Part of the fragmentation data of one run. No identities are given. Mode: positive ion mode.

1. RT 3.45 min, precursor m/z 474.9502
70.0665:70; 84.0461:117; 84.0823:118; 86.0983:147; 103.0562:55; 120.0831:999; 121.0866:94; 129.1047:663; 130.0523:634; 130.1073:51; 131.0554:43; 136.0781:321; 137.0812:41; 147.0792:415; 162.0947:39; 181.1374:69; 183.1533:179; 197.1684:47; 200.1436:39; 201.1284:61; 207.1184:141; 209.0960:46; 211.1487:58; 226.1238:147; 229.1231:51; 235.1131:64; 244.1352:193; 247.1497:50; 249.1660:57; 254.1567:53; 313.1577:64; 331.1705:86; 350.1433:37; 357.2220:47; 426.2449:47; 444.2589:108

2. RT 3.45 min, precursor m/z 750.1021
70.0669:109; 72.0825:104; 86.0983:186; 101.0726:168; 129.1047:147; 169.1373:987; 170.1417:101; 183.1530:124; 185.1690:999; 186.1722:126; 197.1331:561; 198.1302:196; 200.1079:533; 201.0921:549; 211.1485:116; 213.1643:554; 218.1187:393; 226.1239:680; 233.1342:168; 310.2205:252; 354.2227:493; 355.2250:119; 356.2021:161; 407.2492:117; 425.2613:565; 426.2643:137; 428.2611:155; 455.2730:111; 496.3362:159; 524.3318:595; 525.3347:160; 621.3867:246; 679.0468:105; 706.3774:193; 706.8804:157; 720.4581:207

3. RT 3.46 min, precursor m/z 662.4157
86.0978:42; 120.0835:27; 141.1050:33; 159.0950:407; 160.0982:42; 169.1010:104; 187.0908:21; 200.1443:168; 227.1080:27; 228.1397:132; 229.1248:67; 246.1506:39; 249.1272:28; 253.1720:42; 268.1719:59; 272.1823:74; 274.1256:27; 277.1253:26; 300.1774:27; 302.1210:55; 305.1683:53; 341.2269:39; 344.1904:65; 356.1699:25; 415.2082:165; 416.2100:42; 418.2553:28; 445.2225:28; 497.3311:32; 515.3434:205; 516.3474:63; 528.2947:21; 544.2888:25; 645.3882:33; 660.3558:26; 662.4145:999

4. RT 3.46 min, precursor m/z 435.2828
70.0662:173; 84.0450:115; 84.0821:199; 86.0981:318; 91.0560:94; 110.0734:208; 112.0899:79; 119.0502:111; 120.0837:281; 129.1053:763; 132.0840:89; 136.0782:999; 137.0819:107; 146.1212:79; 157.1124:164; 159.0948:208; 170.0626:88; 173.1321:150; 183.1537:435; 197.1341:110; 211.1490:308; 226.1593:85; 233.1358:106; 239.1548:92; 240.1512:115; 249.1071:77; 253.1721:87; 256.1541:130; 257.1743:121; 263.1472:240; 284.1513:78; 285.1741:169; 288.2091:189; 404.2523:265; 432.2470:130; 435.2801:195

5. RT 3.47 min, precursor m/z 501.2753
84.0459:98; 86.0981:86; 101.0728:101; 119.0510:65; 120.0829:542; 121.0858:51; 132.1043:150; 136.0782:999; 137.0814:94; 181.1014:38; 185.1072:41; 197.1325:156; 199.1117:206; 215.1440:55; 227.1078:205; 231.1187:52; 242.1551:160; 243.1400:161; 245.1340:52; 248.1449:39; 268.1490:52; 276.1644:185; 287.1569:554; 288.1600:109; 304.1839:372; 305.1861:72; 313.1692:58; 321.2107:58; 357.6981:113; 358.1992:69; 387.2230:90; 404.2501:210; 405.2517:60; 415.2186:135; 432.2455:349; 433.2490:89

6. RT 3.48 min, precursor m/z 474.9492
70.0669:62; 84.0459:257; 84.0821:258; 86.0980:568; 110.0739:155; 116.0721:131; 120.0828:999; 121.0869:79; 129.1055:742; 130.0524:395; 136.0776:682; 144.0702:113; 147.0792:281; 152.1483:70; 159.0949:94; 173.1341:73; 183.1538:233; 197.1329:112; 198.1320:63; 199.1843:213; 201.1279:218; 202.1311:68; 207.1165:92; 212.1031:69; 215.1438:107; 226.1238:155; 229.1248:178; 229.1594:93; 231.1285:65; 244.1335:141; 245.1883:100; 247.1460:80; 260.1664:65; 299.1465:79; 382.2673:62; 444.2569:77

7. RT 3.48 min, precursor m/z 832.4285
120.0829:93; 129.1042:99; 159.0951:54; 162.0799:60; 169.1373:254; 197.1328:298; 217.1380:202; 221.1334:61; 226.1227:59; 245.1331:235; 249.1284:62; 263.1296:342; 326.1789:443; 327.1813:88; 328.1754:78; 346.1852:200; 347.1895:51; 392.1926:51; 406.2210:50; 410.2034:98; 423.2336:96; 433.2183:54; 457.2203:78; 460.2142:49; 475.2292:51; 489.2445:133; 507.2567:999; 508.2599:285; 509.2598:59; 542.3080:63; 570.3044:116; 636.3026:145; 637.3038:49; 671.3557:120; 814.4185:48; 832.4290:927

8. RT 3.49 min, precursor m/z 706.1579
70.0667:241; 84.0459:215; 84.0819:163; 86.0972:328; 110.0732:193; 115.0880:156; 120.0832:170; 129.1048:999; 130.0526:749; 136.0782:274; 144.0676:362; 147.0795:771; 159.0952:312; 161.0957:241; 162.0790:116; 169.1369:146; 173.1321:958; 183.1524:190; 197.1330:113; 198.1284:144; 201.1272:446; 211.1490:161; 216.1029:286; 216.1390:185; 226.1235:528; 233.1325:145; 241.1258:111; 286.1827:211; 303.1381:148; 354.2234:246; 425.2627:212; 470.7891:123; 524.3292:231; 670.4413:254; 702.7176:144; 703.0486:149

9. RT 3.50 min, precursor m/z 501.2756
70.0665:44; 84.0460:118; 86.0980:95; 101.0727:105; 119.0509:71; 120.0828:573; 121.0861:52; 132.1040:146; 136.0782:999; 137.0813:94; 185.1073:46; 197.1330:143; 199.1123:186; 215.1440:54; 227.1078:165; 231.1181:53; 242.1552:138; 243.1401:139; 245.1340:47; 248.1451:42; 268.1486:59; 276.1644:149; 287.1568:572; 288.1603:114; 304.1838:351; 305.1867:62; 313.1682:61; 321.2109:68; 357.6986:88; 358.2000:49; 387.2224:91; 404.2497:201; 405.2511:61; 415.2186:132; 432.2454:326; 433.2493:82

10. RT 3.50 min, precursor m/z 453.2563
84.0461:171; 86.0980:526; 87.0569:270; 88.0408:179; 102.0570:432; 112.0887:221; 115.0884:158; 120.0823:370; 136.0423:163; 139.0524:234; 157.0637:526; 166.0899:223; 171.0796:270; 175.1229:433; 181.0649:364; 183.1172:206; 185.0598:215; 199.0756:445; 199.1850:162; 200.1436:687; 209.0611:216; 216.1025:699; 226.0870:335; 227.0723:261; 228.1391:266; 244.0984:465; 253.1719:499; 263.1458:163; 288.2098:580; 305.1679:756; 322.1950:995; 323.1992:202; 367.1694:170; 401.2967:285; 435.2815:999; 436.2855:253

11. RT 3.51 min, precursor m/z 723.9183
70.0663:327; 84.0460:376; 86.0980:411; 101.0728:367; 110.0728:244; 115.0885:349; 129.1049:784; 148.0635:223; 169.1380:201; 173.1322:772; 197.1320:220; 198.1281:324; 200.1070:345; 201.0940:346; 201.1260:379; 214.1234:291; 215.1085:285; 226.1236:999; 229.1063:223; 241.0875:274; 243.1416:300; 253.1715:207; 258.1147:222; 259.0979:259; 339.2113:284; 354.2218:331; 355.1345:215; 425.2610:236; 468.2569:234; 499.6610:227; 499.9946:212; 515.3627:410; 515.8627:294; 627.9220:338; 628.4219:212; 684.4648:243

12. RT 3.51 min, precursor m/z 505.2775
70.0663:221; 84.0454:91; 86.0980:473; 101.0722:97; 110.0744:245; 119.0524:90; 120.0827:649; 129.1048:395; 132.1028:163; 136.0777:757; 137.0824:197; 143.1205:208; 159.0933:114; 166.0887:255; 171.1171:154; 173.1335:137; 183.1142:130; 185.1704:95; 197.1321:150; 199.1124:999; 200.1147:137; 200.1422:118; 201.1259:125; 215.1429:395; 219.1367:131; 227.1076:762; 228.1120:100; 243.1400:124; 279.1764:147; 287.1574:275; 288.1581:201; 293.1562:221; 304.1858:121; 340.1966:154; 432.2482:111; 505.2754:113

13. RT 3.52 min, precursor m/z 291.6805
70.0668:57; 86.0979:52; 103.0560:105; 112.0886:115; 115.0884:37; 120.0830:999; 121.0860:87; 138.0681:32; 140.0842:30; 143.0837:39; 157.1115:28; 166.0898:44; 172.1160:22; 175.1225:28; 183.1539:28; 185.1077:137; 194.1217:86; 211.1486:76; 217.1387:39; 236.1443:28; 242.1336:23; 244.1502:22; 253.1716:473; 254.1747:59; 259.1612:119; 270.1987:60; 276.1889:28

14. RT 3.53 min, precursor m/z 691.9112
86.0977:252; 110.0731:257; 115.0888:205; 129.1047:537; 226.1237:532; 228.1381:147; 231.1288:228; 244.0989:238; 251.1622:182; 322.1954:273; 355.1704:410; 358.1444:154; 428.2232:194; 431.9396:192; 435.2825:269; 463.9574:194; 464.2892:186; 488.8120:224; 491.3310:151; 506.9774:213; 519.3268:488; 548.3675:178; 549.6586:635; 549.9937:623; 550.3278:405; 582.6821:307; 583.0181:318; 583.3519:241; 590.3616:172; 632.9070:276; 633.4063:222; 646.9033:999; 647.4048:767; 647.9050:294; 662.4132:427; 663.4138:158

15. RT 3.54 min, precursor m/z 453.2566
72.0821:129; 84.0460:92; 84.0820:143; 86.0981:522; 110.0729:109; 112.0896:114; 120.0832:535; 129.1043:999; 136.0774:837; 144.0682:241; 153.0686:127; 157.0615:89; 166.0921:125; 171.0795:93; 175.1243:114; 181.0663:91; 183.1148:88; 188.0728:142; 189.0909:181; 199.0752:351; 200.1428:129; 201.1260:119; 216.1045:107; 217.0874:179; 221.1307:107; 226.0875:88; 229.1209:125; 251.1065:153; 253.1722:117; 257.2062:121; 292.1741:207; 305.1696:188; 314.1032:134; 322.1964:180; 332.1159:108; 435.2798:178

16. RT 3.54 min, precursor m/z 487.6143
70.0666:45; 84.0822:113; 86.0980:156; 104.0550:115; 110.0732:40; 120.0831:999; 121.0855:75; 129.1045:397; 136.0783:310; 141.1047:39; 166.0900:55; 175.1225:63; 183.1536:185; 191.1226:282; 192.1243:48; 207.1180:45; 209.0972:60; 211.1485:86; 217.1417:47; 219.1179:104; 226.1237:108; 233.1702:88; 244.1336:94; 253.1722:66; 260.1136:46; 287.1427:127; 288.2108:56; 301.1571:39; 304.1693:72; 350.2266:54; 367.2544:47; 368.2406:45; 372.1962:38; 385.2640:161; 400.2297:37; 417.2574:134

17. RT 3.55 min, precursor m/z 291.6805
70.0665:60; 86.0977:58; 103.0559:112; 112.0887:111; 115.0888:41; 120.0830:999; 121.0859:82; 138.0671:30; 140.0847:22; 143.0840:36; 157.1113:27; 166.0898:43; 172.1158:25; 175.1215:21; 183.1530:25; 185.1075:127; 194.1220:74; 211.1490:63; 217.1386:34; 236.1452:29; 242.1341:25; 253.1716:383; 254.1748:50; 259.1610:94; 270.1985:40

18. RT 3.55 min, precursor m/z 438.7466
70.0667:58; 84.0825:124; 86.0982:61; 104.0547:62; 118.0663:36; 120.0834:63; 129.1046:96; 130.0673:54; 132.0833:78; 139.1252:34; 144.0838:83; 146.0627:334; 147.0657:35; 159.0951:258; 167.1220:38; 170.0631:41; 177.1064:40; 181.1377:81; 183.1531:98; 185.0968:44; 185.1317:41; 186.1289:39; 188.0748:999; 189.0782:131; 205.1026:159; 211.1479:38; 212.1442:47; 215.1255:29; 230.1549:29; 269.1676:29; 287.1771:31; 313.1967:30; 316.1386:32; 331.2072:61; 374.2488:60; 386.2488:88

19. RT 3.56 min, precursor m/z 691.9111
70.0662:195; 86.0979:384; 110.0729:300; 115.0886:226; 120.0837:178; 129.1047:775; 136.0782:225; 183.1536:208; 198.1289:225; 226.1238:586; 231.1293:246; 244.0982:297; 322.1950:268; 355.1702:426; 422.2731:190; 428.2255:194; 431.9394:248; 435.2822:236; 463.9566:217; 488.8138:187; 506.9792:277; 519.3273:496; 548.3654:173; 549.6600:566; 549.9943:563; 550.3294:283; 582.6835:247; 583.0168:281; 583.3515:193; 590.3606:189; 632.9071:280; 633.4074:238; 646.9040:999; 647.4058:676; 647.9062:331; 662.4131:401

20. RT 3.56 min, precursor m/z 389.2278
86.0982:114; 115.0554:29; 120.0816:73; 130.0679:291; 131.0704:42; 132.0836:207; 133.0866:24; 136.0779:92; 142.0686:48; 144.0816:45; 158.0993:193; 159.0947:999; 160.0971:88; 168.0839:29; 170.0637:438; 171.0667:69; 171.0986:28; 183.1178:36; 185.1099:68; 187.0904:48; 202.0893:37; 213.1065:92; 230.1339:70; 231.1328:21; 241.1017:42; 258.1265:26; 372.1992:22

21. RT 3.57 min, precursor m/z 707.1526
70.0666:150; 84.0459:114; 101.0724:162; 105.0675:125; 115.0884:92; 120.0834:574; 129.1043:422; 166.0896:999; 167.0929:115; 183.1534:145; 198.1286:141; 216.1027:356; 216.1391:323; 226.1240:397; 237.1292:416; 303.1375:173; 337.1961:111; 339.2098:112; 347.1790:123; 354.2221:332; 370.7267:182; 425.2612:239; 431.2357:117; 512.2950:136; 524.3301:183; 530.3060:357; 531.3096:98; 621.3883:99; 627.3602:108; 632.3896:253; 632.8904:187; 643.3917:390; 644.3949:146; 681.9244:329; 682.4263:235; 682.9268:99

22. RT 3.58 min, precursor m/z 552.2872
70.0666:40; 84.0459:56; 86.0979:40; 101.0728:62; 110.0732:39; 119.0515:38; 136.0783:999; 137.0817:97; 141.0682:42; 165.0580:122; 182.0850:171; 183.1532:262; 197.1332:36; 211.1488:143; 226.1241:33; 230.1186:38; 231.1284:46; 247.1133:91; 254.1582:31; 268.1718:153; 269.1309:42; 292.1361:103; 293.1205:146; 299.1461:531; 300.1492:110; 310.1476:35; 327.1421:273; 328.1448:58; 333.1161:29; 351.2112:118; 369.2226:66; 386.2484:29; 426.2122:52; 435.2812:33; 497.2840:32; 519.3258:42

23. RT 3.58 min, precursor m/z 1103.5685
183.1529:30; 211.1491:25; 268.1719:41; 299.1458:50; 310.1469:29; 327.1418:102; 351.2112:31; 369.2222:71; 426.2125:57; 468.2195:23; 479.2721:26; 497.2834:90; 498.2851:24; 523.2678:31; 636.3538:39; 660.3508:68; 661.3436:37; 678.3618:999; 679.3648:365; 680.3673:82; 693.3771:33; 777.4316:94; 778.4342:39; 794.4268:54; 795.4297:24; 922.4899:44; 923.4927:23; 1085.5566:24; 1103.5680:407

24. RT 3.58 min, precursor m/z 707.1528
70.0662:164; 84.0464:138; 86.0976:117; 101.0723:193; 105.0676:128; 110.0735:113; 115.0889:111; 120.0829:678; 129.1045:552; 136.0790:212; 166.0898:999; 167.0916:147; 183.1537:171; 197.1325:111; 198.1282:175; 202.0853:128; 216.1028:373; 216.1393:304; 226.1240:435; 237.1286:418; 285.1267:114; 303.1378:242; 347.1788:138; 354.2228:320; 365.1975:116; 370.7276:147; 425.2624:209; 512.2949:122; 524.3304:190; 530.3060:376; 632.3867:197; 632.8900:190; 643.3911:362; 644.3942:152; 681.9249:258; 682.4242:212

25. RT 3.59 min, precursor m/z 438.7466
70.0671:128; 84.0823:307; 86.0978:193; 104.0529:68; 110.0733:204; 120.0830:294; 129.1032:236; 130.0673:68; 132.0824:130; 136.0783:668; 142.0637:82; 144.0844:178; 146.0632:330; 157.0990:74; 159.0920:304; 160.0781:85; 167.1203:95; 169.1351:71; 170.0625:82; 181.1365:160; 183.1515:102; 185.0961:71; 185.1707:109; 188.0741:999; 189.0795:172; 205.1002:205; 212.1457:74; 213.1635:96; 229.1504:68; 242.1298:66; 249.1617:102; 271.1286:64; 295.1854:63; 309.1980:64; 386.2624:68; 387.2219:73

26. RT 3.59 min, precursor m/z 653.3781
70.0665:235; 84.0461:444; 84.0824:255; 86.0980:606; 101.0727:239; 102.0565:313; 110.0734:420; 115.0887:262; 129.1045:999; 132.1042:366; 136.0779:187; 153.1043:188; 185.1692:146; 197.1329:355; 198.1286:217; 201.1103:289; 209.1033:160; 212.1070:173; 215.1443:355; 226.1238:783; 229.1052:211; 230.1173:262; 243.1400:552; 253.1711:359; 270.1970:160; 339.2095:257; 465.8284:163; 468.2578:282; 499.9944:168; 506.3579:283; 506.8581:194; 511.3843:162; 515.3621:435; 515.8648:318; 627.9208:307; 628.4202:240

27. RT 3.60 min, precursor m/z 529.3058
84.0460:139; 84.0825:76; 86.0982:157; 101.0729:135; 116.0731:81; 120.0831:907; 121.0860:95; 123.0465:100; 129.1048:561; 136.0783:999; 137.0813:97; 165.0583:419; 182.0854:546; 183.1534:366; 197.1329:93; 207.1178:208; 211.1492:99; 226.1236:157; 229.1603:153; 235.1140:103; 244.1351:238; 247.1137:224; 249.1660:85; 256.1719:146; 257.1559:134; 292.1364:289; 293.1209:253; 331.1697:109; 444.2613:174; 463.2719:76; 478.2414:126; 511.8003:118; 512.3030:83; 519.8161:138; 520.3162:95; 525.7975:96

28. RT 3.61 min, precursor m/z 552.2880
70.0666:132; 84.0458:112; 84.0822:114; 86.0982:204; 101.0729:104; 110.0731:222; 115.0885:155; 129.1045:539; 136.0785:999; 137.0821:97; 165.0578:85; 173.1324:95; 182.0848:112; 183.1529:225; 198.1281:114; 211.1485:115; 226.1239:297; 226.1607:123; 231.1292:167; 233.1350:92; 239.1553:87; 247.1138:87; 251.1621:75; 256.1505:97; 266.1315:100; 268.1719:86; 284.1458:104; 292.1369:106; 293.1212:105; 299.1464:344; 327.1420:183; 355.1696:74; 389.1901:105; 435.2805:99; 519.3264:137; 550.3467:164

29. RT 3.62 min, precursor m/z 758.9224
70.0667:69; 86.0982:74; 120.0830:187; 129.1047:185; 166.0899:447; 169.1374:379; 173.1323:191; 197.1332:291; 199.1126:69; 201.1275:118; 203.1065:71; 213.0918:114; 216.1025:70; 217.1384:171; 226.1240:132; 227.1084:212; 229.1233:66; 231.1030:90; 237.1292:224; 245.1343:134; 268.1723:106; 326.1792:324; 344.1904:999; 345.1938:158; 354.2228:136; 381.2233:90; 425.2616:89; 470.7892:68; 491.2622:75; 524.3320:80; 588.3173:374; 589.3203:128; 730.4260:103; 732.4494:105; 732.9520:85; 758.9227:302

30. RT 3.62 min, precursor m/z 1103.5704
136.0781:24; 183.1530:45; 211.1481:39; 230.1211:23; 268.1721:49; 299.1467:55; 310.1451:40; 327.1414:136; 328.1447:29; 351.2122:37; 358.2042:54; 369.2232:83; 426.2132:65; 450.2088:25; 468.2223:25; 479.2753:28; 497.2849:90; 498.2865:30; 523.2664:36; 527.2955:37; 636.3564:41; 660.3506:74; 661.3484:35; 678.3626:999; 679.3640:362; 680.3674:81; 693.3792:32; 777.4326:98; 778.4358:47; 793.4528:25; 793.9551:23; 794.4304:48; 795.4327:26; 922.4896:32; 923.4902:31; 1103.5692:315

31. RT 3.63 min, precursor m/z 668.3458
70.0667:33; 120.0831:97; 136.0786:154; 199.1124:266; 200.1156:29; 227.1081:460; 228.1109:59; 243.1400:174; 244.1427:23; 245.1193:21; 261.1503:92; 283.1512:165; 284.1544:36; 311.1467:55; 340.1954:51; 358.2066:999; 359.2096:209; 360.2119:24; 521.2731:45

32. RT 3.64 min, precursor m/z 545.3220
129.1047:22; 130.0678:83; 132.0835:69; 132.1040:55; 159.0952:999; 160.0982:116; 170.0639:364; 171.0671:47; 181.0649:52; 182.1330:42; 183.1170:62; 184.1169:34; 187.0911:178; 188.0928:23; 198.0957:20; 200.1441:88; 204.1180:348; 205.1208:47; 210.1287:29; 215.1228:106; 225.1078:71; 228.1396:37; 231.1759:32; 253.1033:23; 270.1306:37; 287.1575:93; 298.1261:300; 299.1294:59; 315.1530:437; 316.1558:85; 341.2267:77; 352.1743:40; 359.2373:22; 380.1701:22; 414.2243:66; 511.2680:55

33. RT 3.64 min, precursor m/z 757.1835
70.0668:105; 84.0463:113; 101.0727:167; 120.0831:534; 129.1046:206; 166.0899:999; 167.0928:99; 169.1375:99; 173.1323:557; 183.1531:98; 198.1284:106; 201.1280:266; 216.1032:115; 216.1397:94; 217.1391:110; 226.1242:372; 227.1091:140; 237.1292:478; 337.1959:96; 344.1908:685; 345.1935:105; 347.1806:148; 354.2225:364; 425.2622:231; 470.7883:141; 503.2591:102; 524.3323:202; 588.3181:262; 631.3573:96; 706.3796:112; 730.4274:318; 731.4304:112; 732.4485:269; 732.9524:194; 733.4524:97

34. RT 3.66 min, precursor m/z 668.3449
70.0665:42; 120.0828:118; 136.0782:182; 199.1122:312; 200.1154:34; 227.1078:492; 228.1107:62; 243.1396:203; 244.1425:27; 245.1188:25; 261.1501:100; 283.1506:180; 284.1542:36; 311.1462:53; 340.1948:54; 358.2060:999; 359.2089:206; 360.2108:24; 521.2731:43

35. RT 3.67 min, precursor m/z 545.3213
86.0978:43; 120.0828:48; 129.1042:107; 130.0674:84; 132.0839:66; 132.1028:54; 136.0776:36; 159.0950:999; 160.0980:109; 170.0637:366; 171.0665:48; 181.0652:52; 182.1331:49; 183.1168:79; 184.1163:34; 187.0908:186; 200.1444:97; 204.1174:340; 205.1198:43; 215.1226:98; 217.1377:80; 225.1072:69; 227.1070:60; 228.1388:38; 270.1285:37; 287.1572:80; 298.1251:272; 299.1288:55; 315.1529:379; 316.1552:76; 326.1791:38; 341.2259:68; 351.2108:45; 352.1741:39; 414.2238:58; 511.2666:39

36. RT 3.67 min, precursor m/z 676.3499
84.0457:44; 86.0981:83; 102.0568:44; 115.0883:33; 120.0829:228; 129.1045:74; 136.0782:999; 137.0817:82; 157.1367:100; 165.0583:85; 182.0850:204; 185.1325:237; 201.1096:36; 207.1178:44; 215.1437:33; 226.1240:85; 235.1131:54; 243.1398:40; 253.1248:54; 283.1508:307; 284.1548:66; 303.1761:47; 311.1465:129; 312.1491:34; 329.1578:262; 330.1612:61; 348.2002:246; 349.2026:56; 467.2760:58; 468.2579:46; 492.2260:49; 495.2721:42; 506.3569:34; 515.3632:64; 515.8624:35; 627.9221:37

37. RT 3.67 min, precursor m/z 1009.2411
129.1048:136; 166.0903:62; 173.1321:186; 201.1277:157; 216.1030:76; 226.1241:217; 243.1445:73; 354.2218:209; 356.2015:58; 358.2068:175; 365.1936:71; 425.2607:111; 503.2593:73; 515.3592:65; 524.3304:149; 530.3090:56; 575.3335:65; 631.3554:53; 632.3847:60; 723.9408:59; 730.4231:153; 731.4222:69; 732.4494:262; 732.9491:204; 733.4522:105; 781.9847:484; 782.4864:398; 782.9904:154; 783.4929:73; 843.5137:151; 844.5139:59; 930.5330:78; 954.5463:78; 993.5457:53; 994.0408:68; 1009.2393:999

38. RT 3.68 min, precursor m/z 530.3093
70.0664:65; 120.0829:83; 127.0886:344; 128.0915:29; 155.0844:500; 156.0877:48; 183.1528:47; 217.1381:37; 229.1597:999; 230.1630:129; 245.1337:21; 274.1599:38; 284.1459:75; 302.1570:56; 376.2320:33

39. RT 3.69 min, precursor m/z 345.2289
70.0668:120; 86.0976:64; 110.0728:999; 111.0759:64; 116.0733:52; 138.0689:78; 166.0637:71; 178.1375:410; 179.1405:39; 183.1525:51; 206.1333:67; 211.1471:21; 223.1603:742; 224.1623:94; 229.1595:137; 230.1624:21; 233.1441:34; 234.1279:69; 251.1562:471; 252.1584:58; 302.2033:20; 330.2004:44

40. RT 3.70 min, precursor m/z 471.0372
70.0665:53; 84.0822:145; 86.0981:147; 103.0558:60; 110.0728:149; 120.0824:999; 121.0847:90; 129.1046:663; 130.1086:55; 136.0787:207; 159.0942:36; 166.0895:227; 167.0915:37; 169.1366:88; 183.1536:54; 185.1673:85; 197.1312:39; 198.1286:38; 200.1067:93; 200.1439:45; 217.0872:36; 226.1608:71; 228.1381:41; 237.1412:57; 239.1566:78; 253.1243:42; 256.1813:65; 299.1774:36; 301.1362:40; 313.1942:61; 341.2721:40; 373.1967:42; 391.2176:38; 401.1873:83; 440.3394:41; 468.3391:48

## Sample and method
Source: Mus musculus
MS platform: impact
Study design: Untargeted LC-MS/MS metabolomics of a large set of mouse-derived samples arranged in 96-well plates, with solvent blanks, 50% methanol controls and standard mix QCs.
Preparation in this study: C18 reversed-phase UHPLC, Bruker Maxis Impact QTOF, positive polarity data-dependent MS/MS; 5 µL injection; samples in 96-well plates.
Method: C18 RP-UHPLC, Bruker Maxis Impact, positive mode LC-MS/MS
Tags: GNPS, Metabolomics, mus musculus
